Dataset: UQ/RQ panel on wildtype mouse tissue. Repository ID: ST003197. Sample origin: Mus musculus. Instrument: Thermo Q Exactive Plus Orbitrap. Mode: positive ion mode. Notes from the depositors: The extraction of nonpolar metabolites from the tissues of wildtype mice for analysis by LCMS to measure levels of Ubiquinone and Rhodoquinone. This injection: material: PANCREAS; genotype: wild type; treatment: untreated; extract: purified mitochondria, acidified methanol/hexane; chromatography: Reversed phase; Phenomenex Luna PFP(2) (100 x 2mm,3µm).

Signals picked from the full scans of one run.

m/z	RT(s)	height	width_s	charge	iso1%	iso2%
812.545	27	4.1e5	3	-	-	-
830.560	28	9.6e4	4	1	54	-
798.608	28	8.6e4	3	-	-	-
759.573	28	6.9e6	4	1	55	18
784.583	28	3.5e6	4	1	44	-
810.599	28	2.7e6	4	1	47	-
788.627	28	1.8e6	2	1	48	-
808.584	28	1.7e6	4	1	48	-
792.554	28	1.4e6	5	1	50	18
762.602	28	1.2e6	4	1	40	7
768.554	28	7.6e5	6	1	49	-
900.741	28	5.4e5	3	1	54	19
816.656	28	4.3e5	3	1	54	-
834.606	28	3.1e5	3	1	55	-
796.585	28	2.0e5	4	1	44	-
832.584	28	1.9e5	3	1	49	-
730.564	28	1.3e5	5	1	43	-
727.546	28	1.1e5	5	-	-	-
874.725	28	1.0e5	3	1	57	15
736.579	28	1.0e5	4	1	24	-
815.705	28	9.4e4	4	-	-	-
748.602	28	9.4e4	3	-	-	-
806.567	29	4.7e5	4	1	50	-
926.756	29	1.8e5	3	1	61	24
774.599	29	8.7e4	4	-	-	-
718.537	29	2.7e5	6	1	40	-
720.555	29	9.9e4	6	1	32	-
813.534	29	2.2e5	4	1	60	-
814.530	30	1.3e5	3	-	-	-
812.551	31	3.2e5	1	-	-	-
996.667	31	1.8e5	1	1	50	-
715.304	31	1.0e5	1	-	-	-
737.286	31	4.4e5	1	1	32	20
753.252	31	1.6e5	1	1	31	25
759.288	31	1.3e5	1	-	-	-
775.234	31	9.2e4	1	1	30	25
812.529	37	3.5e5	8	-	-	-
743.544	38	9.4e4	25	-	-	-
796.584	38	8.8e4	7	-	-	-
750.543	39	3.2e5	34	-	-	-
724.529	39	2.2e5	28	1	51	-
726.543	39	1.4e5	56	-	-	-
751.547	40	1.6e5	17	-	-	-
742.539	40	2.1e5	31	-	-	-
792.555	40	6.9e5	58	-	-	-
793.558	41	3.3e5	52	-	-	-
804.553	42	1.5e5	10	1	51	-
907.611	44	9.3e4	96	-	-	-
904.591	44	1.7e6	65	-	-	-
880.598	44	1.4e5	58	1	50	25
925.511	44	1.5e5	36	1	61	-
902.570	44	9.4e4	62	-	-	-
906.601	44	3.4e5	118	-	-	-
796.523	45	1.3e5	3	-	-	-
818.581	49	8.7e4	24	-	-	-
840.571	51	3.1e5	121	1	52	-
796.556	53	1.9e5	2	1	46	-
751.526	53	2.3e5	1	-	-	-
752.520	54	2.9e5	2	1	36	-
708.490	55	3.0e5	2	1	40	10
864.631	56	1.2e5	2	1	48	-
664.463	57	4.3e5	2	1	36	8
820.601	57	2.2e5	2	1	46	19
620.437	58	4.5e5	2	1	36	9
776.570	59	3.6e5	2	1	45	15
732.548	60	6.3e5	2	1	43	-
688.521	62	9.1e5	2	1	39	11
812.526	64	3.7e5	62	-	-	-
644.495	64	1.4e6	2	1	36	8
720.551	65	9.0e4	104	-	-	-
600.468	66	1.0e6	2	1	45	11
658.510	71	9.2e4	6	1	42	-
719.542	72	2.3e5	74	-	-	-
614.484	73	1.7e5	3	1	36	-
718.539	74	5.3e5	74	-	-	-
848.639	76	1.3e5	3	1	44	-
804.602	78	1.9e5	3	1	47	-
716.551	83	5.0e5	3	1	43	-
672.526	86	7.4e5	3	1	39	-
769.557	87	1.4e6	79	-	-	-
768.554	87	2.9e6	83	-	-	-
628.514	89	9.2e5	1	-	-	-
739.531	89	4.5e5	2	1	56	17
738.534	89	1.3e5	3	-	-	-
774.597	94	1.4e5	4	-	-	-
628.539	96	7.6e5	144	1	36	-
730.570	98	2.3e5	5	1	43	-
686.542	102	2.1e5	3	1	41	13
691.530	102	1.9e5	2	1	48	12
642.516	106	2.2e5	4	-	-	-
643.519	106	8.7e4	4	-	-	-
832.585	107	2.4e5	5	1	51	-
807.573	107	3.0e5	5	-	-	-
766.561	108	3.0e5	74	1	48	-
804.551	108	2.6e5	5	1	51	-
830.563	108	1.4e5	5	-	-	-
788.628	108	1.1e6	2	1	48	-
814.555	109	9.9e4	4	-	-	-
813.530	109	1.6e5	5	-	-	-
812.545	110	2.9e5	7	-	-	-
767.548	110	9.7e4	1	-	-	-
766.534	111	1.8e5	1	-	-	-
743.561	112	6.7e5	3	-	-	-
738.610	112	2.7e5	3	-	-	-
742.559	112	2.1e5	4	-	-	-
739.613	112	1.2e5	3	1	23	-
813.547	113	1.6e5	7	-	-	-
812.523	114	3.1e5	4	-	-	-
812.546	116	3.0e5	13	-	-	-
788.628	118	1.2e6	3	-	-	-
604.538	118	1.4e5	206	-	-	-
615.467	118	2.5e5	3	1	45	-
789.633	118	5.4e5	5	-	-	-
796.585	119	1.6e5	25	-	-	-
813.527	119	1.6e5	5	-	-	-
814.555	120	1.1e5	5	-	-	-
813.548	122	1.4e5	2	-	-	-
813.530	123	1.5e5	2	-	-	-
813.548	126	1.4e5	2	-	-	-
838.548	128	1.5e5	2	1	24	-
735.573	129	3.3e5	26	-	-	-
788.628	129	1.3e6	3	1	45	-
603.534	129	3.1e5	207	-	-	-
764.622	129	9.0e4	5	-	-	-
758.570	129	9.1e6	36	1	47	-
691.503	129	8.8e4	3	-	-	-
762.602	129	9.1e5	36	1	42	-
817.659	129	1.8e5	24	-	-	-
734.570	130	7.2e5	36	-	-	-
789.633	130	6.2e5	1	-	-	-
748.629	130	9.4e4	13	-	-	-
814.537	130	1.6e5	1	-	-	-
849.548	130	8.9e4	2	-	-	-
824.559	131	8.9e4	1	-	-	-
740.524	131	9.0e4	6	1	46	-
788.629	131	1.2e6	1	-	-	-
644.485	131	2.0e5	5	-	-	-
948.741	131	1.1e5	5	-	-	-
820.531	131	9.1e4	4	-	-	-
776.556	132	2.4e5	67	-	-	-
923.727	132	2.0e5	5	-	-	-
797.518	132	1.9e5	5	-	-	-
819.575	132	1.0e5	7	-	-	-
736.579	132	9.1e4	25	-	-	-
626.465	132	1.4e5	4	-	-	-
829.553	132	9.3e4	6	-	-	-
791.554	132	4.2e5	199	-	-	-
754.540	132	1.5e5	5	1	45	-
824.538	132	1.2e5	3	-	-	-
667.500	132	8.6e5	5	1	49	13
766.548	132	6.6e5	8	1	47	-
796.516	132	4.2e5	5	-	-	-
603.454	132	2.4e5	4	-	-	-
896.708	132	8.8e4	5	1	50	-
780.552	132	9.8e6	5	1	46	-
782.566	132	4.5e6	8	1	40	-
784.584	132	4.5e6	23	1	46	-
806.566	132	4.2e6	6	1	48	-
810.598	132	3.0e6	9	1	48	-
808.581	132	2.5e6	7	1	45	-
744.555	132	2.3e6	87	1	46	23
832.581	132	1.6e6	5	1	47	-
804.550	132	1.6e6	6	1	50	-
788.610	132	1.2e6	1	-	-	-
830.565	132	8.5e5	6	1	52	-
756.552	132	7.9e5	5	1	44	-
838.651	132	3.9e5	4	1	56	-
922.723	132	3.4e5	5	-	-	-
794.569	132	2.9e5	28	1	47	-
828.550	132	2.0e5	5	-	-	-
818.563	132	1.9e5	6	-	-	-
777.559	132	1.4e5	61	-	-	-
645.484	132	9.5e4	5	-	-	-
834.599	132	4.8e5	8	-	-	-
802.531	132	3.3e5	5	1	48	-
798.527	132	2.1e5	6	1	48	-
822.534	132	2.1e5	6	1	48	-
848.543	132	2.0e5	6	1	47	37
856.585	132	2.0e5	6	1	58	38
814.540	132	1.9e5	2	1	46	-
826.567	133	1.2e5	6	1	52	-
835.612	133	1.6e5	1	-	-	-
926.756	134	1.3e5	23	-	-	-
761.587	134	1.1e6	26	-	-	-
859.524	134	8.8e4	28	-	-	-
788.628	134	1.4e6	4	-	-	-
789.632	135	6.0e5	2	-	-	-
764.622	135	9.0e4	3	-	-	-
838.549	136	1.4e5	2	-	-	-
812.525	146	3.1e5	12	-	-	-
813.546	148	1.6e5	15	-	-	-
838.539	148	1.9e5	19	1	34	-
814.535	149	1.2e5	15	-	-	-
812.545	151	2.9e5	4	-	-	-
813.527	152	1.4e5	1	-	-	-
789.631	155	6.1e5	27	-	-	-
796.585	155	1.6e5	8	-	-	-
838.546	155	1.3e5	9	-	-	-
796.547	157	1.6e5	1	1	49	-
831.567	157	1.7e5	7	-	-	-
922.722	157	1.4e5	7	-	-	-
926.756	158	1.3e5	28	-	-	-
901.744	158	2.3e5	29	-	-	-
815.709	158	9.2e4	11	-	-	-
818.563	158	9.6e4	6	-	-	-
619.499	158	8.9e5	8	1	39	-
900.741	159	4.0e5	29	-	-	-
923.731	159	9.9e4	7	-	-	-
838.632	159	1.5e5	6	-	-	-
828.547	159	9.5e4	8	-	-	-
803.532	159	9.0e4	7	-	-	-
796.542	160	1.7e5	3	-	-	-
830.564	160	3.1e5	8	-	-	-
812.600	160	2.8e5	10	-	-	-
816.656	162	3.6e5	31	-	-	-
796.586	162	1.5e5	6	1	50	-
764.622	162	8.9e4	8	-	-	-
788.626	162	1.4e6	26	-	-	-
838.528	165	1.6e5	4	-	-	-
812.546	165	2.6e5	4	1	53	-
645.515	165	9.7e4	5	1	39	-
813.549	166	1.3e5	12	-	-	-
748.627	168	8.9e4	31	-	-	-
764.618	169	8.6e4	3	-	-	-
796.542	170	2.5e5	3	1	46	-
796.516	170	2.8e5	7	-	-	-
797.518	171	1.4e5	1	-	-	-
828.551	171	1.8e5	8	-	-	-
806.566	171	3.7e6	8	1	48	-
782.566	171	3.5e6	11	1	41	-
804.550	171	1.1e6	8	1	49	-
838.648	171	3.5e5	7	-	-	-
757.556	171	3.0e5	8	-	-	-
922.723	171	3.0e5	8	1	62	-
798.527	171	1.5e5	9	-	-	-
824.539	171	1.1e5	8	-	-	-
848.543	171	1.4e5	10	-	-	-
814.559	171	1.3e5	27	-	-	-
830.565	171	5.7e5	8	-	-	-
774.546	171	8.6e4	4	-	-	-
822.533	172	1.8e5	9	-	-	-
839.645	172	2.0e5	7	-	-	-
648.515	172	1.2e5	8	-	-	-
829.555	172	9.5e4	8	-	-	-
672.534	172	4.2e5	8	-	-	-
857.587	172	1.2e5	8	-	-	-
948.741	172	9.9e4	9	-	-	-
811.601	172	1.3e6	26	1	29	-
756.552	172	6.6e5	8	-	-	-
673.537	172	1.1e5	8	-	-	-
835.612	173	1.9e5	4	-	-	-
607.486	173	1.0e5	8	-	-	-
671.531	173	8.9e5	8	-	-	-
630.496	173	1.8e5	6	-	-	-
818.562	173	1.5e5	9	-	-	-
797.541	173	1.2e5	3	-	-	-
774.525	173	1.1e5	5	1	48	-
834.599	173	4.9e5	12	-	-	-
802.532	173	3.9e5	8	1	52	-
814.538	173	1.5e5	2	-	-	-
808.581	173	2.5e6	10	1	44	-
831.568	173	3.0e5	8	-	-	-
856.584	173	2.3e5	8	-	-	-
780.552	173	7.0e6	8	1	47	-
810.598	173	2.7e6	14	-	-	-
832.582	173	1.3e6	8	1	48	-
812.621	174	4.0e5	2	-	-	-
835.603	174	2.0e5	26	-	-	-
797.517	174	1.4e5	4	-	-	-
812.599	174	3.6e5	1	-	-	-
812.598	176	3.2e5	1	-	-	-
838.547	178	1.4e5	2	-	-	-
812.546	180	2.6e5	3	-	-	-
812.527	228	3.1e5	50	-	-	-
814.539	229	1.2e5	52	-	-	-
838.543	229	2.0e5	53	-	-	-
813.546	231	1.6e5	57	-	-	-
675.566	235	1.5e5	5	1	54	-
758.570	235	1.5e7	10	1	46	-
784.584	235	9.9e6	9	1	47	-
760.582	235	6.2e6	10	1	38	-
788.617	235	4.5e6	10	1	44	12
780.552	235	4.2e6	9	1	48	-
808.581	235	3.3e6	9	1	46	-
806.566	235	3.1e6	8	1	48	-
762.602	235	2.3e6	9	1	43	-
816.649	235	1.3e6	10	1	50	-
752.560	235	7.5e5	20	1	44	23
804.549	235	7.4e5	8	1	45	-
756.553	235	7.4e5	9	1	44	-
772.585	235	6.2e5	12	-	-	-
813.672	235	3.8e5	7	-	-	-
796.588	235	3.5e5	11	-	-	-
842.674	235	2.9e5	10	1	54	22
815.709	235	2.4e5	8	-	-	-
814.664	235	2.3e5	8	-	-	-
742.571	235	2.1e5	10	1	50	-
802.514	235	1.9e5	9	1	53	-
795.573	235	1.6e5	11	-	-	-
831.560	235	1.6e5	8	-	-	-
720.566	235	1.2e5	11	-	-	-
758.855	235	9.7e4	10	-	-	-
786.598	236	7.9e6	10	1	44	-
782.568	236	4.3e6	9	1	44	-
734.569	236	1.9e6	9	1	43	11
812.620	236	1.1e6	3	-	-	-
926.756	236	5.3e5	9	1	62	-
748.627	236	2.8e5	9	1	49	-
886.759	236	1.3e5	10	-	-	-
733.560	236	1.1e5	10	-	-	-
729.561	236	1.0e5	16	-	-	-
798.610	236	1.0e5	13	-	-	-
758.279	236	1.0e5	10	1	42	-
766.565	237	4.8e5	11	1	46	-
866.671	237	1.4e5	9	1	56	-
953.778	237	9.0e4	10	-	-	-
790.563	238	4.8e5	7	1	43	-
791.546	238	2.2e5	9	-	-	-
702.544	239	2.1e5	21	1	48	-
797.595	239	1.5e5	11	-	-	-
810.598	240	6.2e6	9	1	48	14
834.599	240	1.8e6	10	1	51	-
900.741	240	1.6e6	9	1	60	18
832.581	240	1.3e6	8	1	55	-
922.722	240	4.0e5	8	1	56	25
856.578	240	3.7e5	8	1	51	-
874.727	240	3.4e5	10	1	56	-
830.558	240	3.4e5	9	-	-	-
773.589	240	2.7e5	11	-	-	-
732.553	240	2.3e5	12	-	-	-
828.546	240	2.2e5	10	1	53	-
839.646	240	2.0e5	7	-	-	-
747.580	240	1.9e5	15	-	-	-
778.567	240	1.9e5	12	1	39	-
952.773	240	1.6e5	9	-	-	-
818.646	240	1.5e5	11	-	-	-
948.744	240	1.3e5	8	1	53	-
843.674	240	1.3e5	5	1	49	-
896.707	240	1.2e5	8	1	46	-
822.608	240	1.1e5	5	1	46	-
884.749	240	1.1e5	10	1	66	-
770.569	240	9.4e5	17	1	47	-
794.572	240	3.5e5	13	-	-	-
793.578	240	1.7e5	14	-	-	-
774.617	240	1.7e5	7	-	-	-
730.572	240	1.6e5	15	1	43	-
928.768	240	1.5e5	9	1	33	-
864.660	240	1.1e5	9	-	-	-
724.529	240	1.0e5	15	-	-	-
728.561	241	2.2e5	17	-	-	-
813.527	242	1.4e5	8	1	58	-
774.602	243	9.0e4	9	-	-	-
738.505	244	2.3e5	7	1	49	-
628.196	246	1.4e6	2	1	60	44
678.481	246	1.2e5	17	1	46	-
812.516	246	2.4e5	7	-	-	-
813.502	246	1.4e5	2	-	-	-
620.437	247	1.5e5	21	-	-	-
634.454	247	1.2e5	15	-	-	-
644.498	247	1.1e5	10	1	45	-
688.516	247	1.1e5	14	-	-	-
648.389	248	6.5e5	2	1	40	7
676.416	248	1.9e5	2	-	-	-
672.523	248	1.6e5	15	-	-	-
716.547	248	1.3e5	18	1	43	-
722.506	248	1.2e5	14	-	-	-
658.510	248	9.0e4	27	-	-	-
766.532	249	9.3e4	4	-	-	-
642.510	249	1.2e5	12	-	-	-
628.500	250	1.7e5	9	-	-	-
631.363	251	1.8e5	4	1	40	-
708.490	251	1.5e5	25	-	-	-
686.536	251	9.9e4	16	-	-	-
648.482	251	9.5e4	14	2	65	-
700.551	251	8.9e4	15	-	-	-
934.569	252	1.6e5	6	1	64	23
856.520	253	1.4e5	7	1	61	-
677.500	254	1.1e5	4	-	-	-
702.215	254	1.5e6	2	1	65	52
632.395	254	1.2e6	2	1	43	-
615.370	254	1.0e6	2	1	39	-
660.424	254	8.5e5	2	-	-	-
607.391	255	6.1e5	2	1	42	-
706.523	255	1.3e5	12	2	64	-
764.562	255	1.2e5	13	2	65	-
662.008	255	2.1e5	9	2	58	-
603.455	255	1.6e5	13	1	42	-
685.394	256	2.8e5	31	1	41	-
729.419	256	2.3e5	26	-	-	-
962.632	256	1.9e5	5	1	68	23
623.384	256	1.3e5	3	-	-	-
603.967	256	1.1e5	9	1	21	-
632.485	258	2.3e5	12	2	72	-
666.437	259	3.0e5	4	-	-	-
661.509	259	2.7e5	9	-	-	-
619.411	260	5.6e5	2	-	-	-
647.421	260	4.4e5	2	1	42	14
719.548	260	3.2e5	10	2	78	-
690.527	260	3.1e5	9	2	70	-
748.568	260	3.0e5	9	2	85	-
